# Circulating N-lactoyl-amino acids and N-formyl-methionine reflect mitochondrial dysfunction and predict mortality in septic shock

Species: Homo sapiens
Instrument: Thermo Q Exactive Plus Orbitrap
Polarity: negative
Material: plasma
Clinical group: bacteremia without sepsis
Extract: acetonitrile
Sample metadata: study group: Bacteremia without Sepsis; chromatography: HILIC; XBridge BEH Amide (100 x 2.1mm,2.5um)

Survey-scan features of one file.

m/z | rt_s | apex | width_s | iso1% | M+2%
250.024 | 223 | 1.3e5 | 7 | - | -
112.040 | 223 | 1.2e5 | 19 | - | -
189.004 | 223 | 1.1e5 | 7 | - | -
206.017 | 223 | 1.1e5 | 10 | - | -
110.025 | 223 | 1.1e5 | 22 | - | -
275.023 | 223 | 1.1e5 | 5 | - | -
275.095 | 223 | 1.1e5 | 5 | - | -
167.108 | 223 | 1.0e5 | 7 | - | -
182.950 | 223 | 9.6e4 | 10 | - | -
460.271 | 223 | 9.5e4 | 7 | - | -
122.025 | 223 | 9.2e4 | 41 | - | -
269.212 | 223 | 8.9e4 | 22 | - | -
297.027 | 223 | 8.8e4 | 7 | - | -
337.058 | 223 | 8.7e4 | 7 | - | -
231.050 | 223 | 8.6e4 | 5 | - | -
227.202 | 223 | 8.5e4 | 21 | - | -
322.660 | 223 | 7.9e4 | 13 | - | -
123.020 | 223 | 7.5e4 | 19 | - | -
253.218 | 223 | 7.0e4 | 14 | - | -
277.096 | 223 | 6.4e4 | 17 | - | -
351.147 | 223 | 6.3e4 | 6 | - | -
297.244 | 223 | 5.8e4 | 15 | - | -
156.030 | 223 | 5.3e4 | 11 | - | -
132.030 | 223 | 4.9e4 | 11 | - | -
139.051 | 223 | 4.0e4 | 13 | - | -
115.040 | 224 | 6.4e5 | 10 | - | -
144.030 | 224 | 5.0e5 | 5 | - | -
195.033 | 224 | 3.2e5 | 6 | - | -
111.045 | 224 | 3.2e5 | 5 | - | -
180.034 | 224 | 3.0e5 | 5 | - | -
251.021 | 224 | 2.9e5 | 7 | - | -
249.061 | 224 | 2.7e5 | 7 | - | -
316.660 | 224 | 2.4e5 | 12 | 39 | -
213.058 | 224 | 2.0e5 | 5 | - | -
284.991 | 224 | 1.9e5 | 8 | - | -
312.629 | 224 | 1.2e5 | 6 | - | -
143.071 | 224 | 1.1e5 | 27 | - | -
157.087 | 224 | 1.1e5 | 24 | - | -
303.002 | 224 | 1.1e5 | 11 | - | -
158.046 | 224 | 1.1e5 | 7 | - | -
173.039 | 224 | 1.0e5 | 7 | - | -
253.083 | 224 | 9.2e4 | 6 | - | -
187.061 | 224 | 8.9e4 | 13 | - | -
159.103 | 224 | 8.7e4 | 12 | - | -
254.040 | 224 | 8.0e4 | 5 | - | -
155.046 | 224 | 6.0e4 | 13 | - | -
242.961 | 224 | 5.1e4 | 20 | - | -
356.916 | 224 | 5.0e4 | 26 | - | -
138.031 | 224 | 3.7e4 | 10 | - | -
290.644 | 225 | 6.6e5 | 5 | 25 | -
330.919 | 225 | 4.5e5 | 16 | - | -
287.123 | 225 | 4.2e5 | 7 | 24 | -
479.229 | 225 | 3.3e5 | 7 | 23 | -
582.296 | 225 | 3.3e5 | 5 | 21 | -
475.292 | 225 | 2.9e5 | 6 | - | -
134.865 | 225 | 2.1e5 | 45 | - | -
271.626 | 225 | 2.1e5 | 11 | 35 | -
328.998 | 225 | 1.4e5 | 10 | - | -
234.931 | 225 | 1.3e5 | 39 | - | -
406.976 | 225 | 1.3e5 | 7 | - | -
544.259 | 225 | 1.0e5 | 11 | - | -
278.938 | 225 | 7.5e4 | 19 | - | -
328.002 | 225 | 7.4e4 | 8 | - | -
307.052 | 225 | 6.7e4 | 5 | - | -
304.154 | 225 | 6.3e4 | 11 | - | -
93.035 | 227 | 6.4e5 | 6 | - | -
230.997 | 227 | 3.8e5 | 5 | - | -
150.056 | 227 | 3.7e5 | 6 | - | -
243.160 | 227 | 2.5e5 | 11 | - | -
305.055 | 227 | 2.2e5 | 7 | - | -
262.014 | 227 | 2.1e5 | 5 | - | -
113.025 | 227 | 2.0e5 | 11 | - | -
128.047 | 227 | 1.4e5 | 5 | - | -
220.887 | 227 | 7.8e4 | 8 | - | -
141.031 | 227 | 5.5e4 | 21 | - | -
233.084 | 228 | 4.4e5 | 7 | - | -
345.156 | 228 | 3.9e5 | 6 | - | -
232.976 | 228 | 2.9e5 | 6 | - | -
325.166 | 228 | 1.2e5 | 5 | - | -
137.024 | 228 | 1.2e5 | 13 | - | -
125.900 | 228 | 1.1e5 | 12 | - | -
236.103 | 228 | 1.1e5 | 7 | - | -
315.652 | 228 | 1.0e5 | 10 | - | -
289.189 | 228 | 9.9e4 | 5 | - | -
307.119 | 228 | 9.7e4 | 6 | - | -
301.637 | 228 | 9.3e4 | 5 | - | -
143.131 | 228 | 8.7e4 | 5 | - | -
311.912 | 228 | 6.7e4 | 5 | - | -
148.040 | 228 | 5.8e4 | 13 | - | -
313.909 | 228 | 5.7e4 | 5 | - | -
208.062 | 228 | 5.6e4 | 7 | - | -
208.935 | 229 | 7.9e5 | 7 | - | -
315.042 | 229 | 6.1e5 | 10 | 12 | -
309.652 | 229 | 3.7e5 | 7 | 38 | -
210.932 | 229 | 3.1e5 | 7 | - | -
267.045 | 229 | 2.2e5 | 8 | - | -
242.044 | 229 | 2.0e5 | 7 | - | -
303.652 | 229 | 1.9e5 | 8 | - | -
197.046 | 229 | 1.3e5 | 8 | - | -
248.064 | 229 | 1.3e5 | 13 | - | -
